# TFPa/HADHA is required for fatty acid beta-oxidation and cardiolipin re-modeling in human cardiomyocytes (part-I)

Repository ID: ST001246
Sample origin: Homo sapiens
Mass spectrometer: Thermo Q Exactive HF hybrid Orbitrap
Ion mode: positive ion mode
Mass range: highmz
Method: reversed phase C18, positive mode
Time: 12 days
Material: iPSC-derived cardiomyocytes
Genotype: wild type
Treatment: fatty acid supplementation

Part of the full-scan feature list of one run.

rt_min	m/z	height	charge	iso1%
8.05	1515.997	3.0e4	1	71
8.05	1506.963	6.0e4	-	-
8.05	1509.968	2.9e4	-	-
8.05	1590.936	2.7e4	-	-
8.05	1274.361	2.6e4	-	-
8.06	1244.096	4.7e4	-	-
8.06	1565.918	3.8e4	1	76
8.06	1311.010	3.5e4	-	-
8.06	1561.909	3.3e4	1	75
8.06	1589.940	2.5e4	-	-
8.07	1323.214	2.6e4	1	76
8.13	1298.205	1.8e5	-	-
8.13	1300.211	2.6e4	-	-
8.15	1297.201	2.0e5	-	-
8.15	1299.208	8.3e4	-	-
8.15	1322.269	8.3e4	1	92
8.32	1444.407	9.3e4	1	85
8.33	1442.408	5.9e4	1	139
8.33	1447.407	3.3e4	1	56
8.43	1308.385	2.7e4	1	121
8.57	1464.996	3.2e4	-	-
8.61	1300.165	2.9e4	-	-
8.61	1328.196	7.5e4	1	96
8.62	1301.168	2.7e4	1	46
8.67	1517.428	5.9e4	-	-
8.67	1521.425	2.8e4	-	-
8.68	1519.426	6.0e4	-	-
8.69	1518.426	6.6e4	-	-
8.69	1520.425	4.4e4	-	-
8.69	1516.427	4.2e4	-	-
8.78	1441.915	3.1e4	1	90
8.78	1464.901	2.8e4	-	-
8.79	1565.948	4.4e4	1	87
8.79	1421.939	2.7e4	1	43
8.80	1544.967	4.3e4	-	-
8.81	1597.889	1.2e5	1	99
8.81	1494.019	9.3e4	1	25
8.81	1520.961	6.1e4	-	-
8.81	1523.985	4.8e4	-	-
8.81	1682.868	3.9e4	1	92
8.81	1625.914	3.9e4	-	-
8.81	1463.901	3.8e4	-	-
8.81	1382.402	2.8e4	1	121
8.81	1740.826	2.6e4	1	124
8.81	1655.845	5.3e4	-	-
8.81	1774.764	2.6e4	-	-
8.81	1771.761	2.5e4	-	-
8.82	1540.432	3.2e4	-	-
8.83	1607.823	6.3e4	1	72
8.83	1723.737	3.2e4	1	79
8.83	1547.870	1.4e5	1	92
8.83	1490.415	6.3e4	-	-
8.83	1656.849	5.5e4	-	-
8.83	1483.894	4.0e4	1	89
8.83	1469.434	3.2e4	-	-
8.83	1478.916	3.1e4	2	156
8.83	1663.784	2.9e4	1	118
8.83	1541.428	2.5e4	-	-
8.83	1605.827	6.2e4	1	115
8.83	1775.772	2.9e4	1	80
8.84	1530.440	3.8e4	-	-
8.84	1749.757	3.7e4	1	96
8.84	1673.821	3.3e4	1	88
8.84	1681.862	3.0e4	-	-
8.84	1477.995	2.5e4	-	-
8.84	1529.939	5.4e4	-	-
8.84	1561.377	3.9e4	2	141
8.84	1586.382	3.6e4	2	137
8.84	1650.824	3.0e4	1	76
8.84	1632.341	2.7e4	1	144
8.84	1549.373	2.5e4	-	-
8.84	1583.380	2.5e4	-	-
8.85	1576.888	2.0e5	-	-
8.85	1492.924	1.8e5	-	-
8.85	1631.843	1.1e5	1	123
8.85	1600.900	1.0e5	1	86
8.85	1504.428	1.0e5	-	-
8.85	1532.396	8.1e4	2	124
8.85	1658.860	7.2e4	1	88
8.85	1604.861	7.0e4	-	-
8.85	1613.873	7.0e4	-	-
8.85	1527.924	6.3e4	2	123
8.85	1553.898	6.2e4	1	105
8.85	1557.405	5.8e4	2	101
8.85	1603.359	5.7e4	2	133
8.85	1689.796	5.3e4	1	114
8.85	1591.865	5.0e4	-	-
8.85	1616.867	4.9e4	1	119
8.85	1646.349	3.6e4	-	-
8.85	1601.355	3.3e4	-	-
8.85	1622.342	3.2e4	-	-
8.85	1580.366	2.6e4	-	-
8.85	1590.359	2.5e4	2	238
8.86	1492.437	2.1e5	1	61
8.86	1544.900	1.8e5	1	132
8.86	1481.939	1.6e5	-	-
8.86	1575.385	1.4e5	2	244
8.86	1514.921	1.3e5	-	-
8.86	1414.977	1.3e5	1	71
8.86	1397.949	1.2e5	1	92
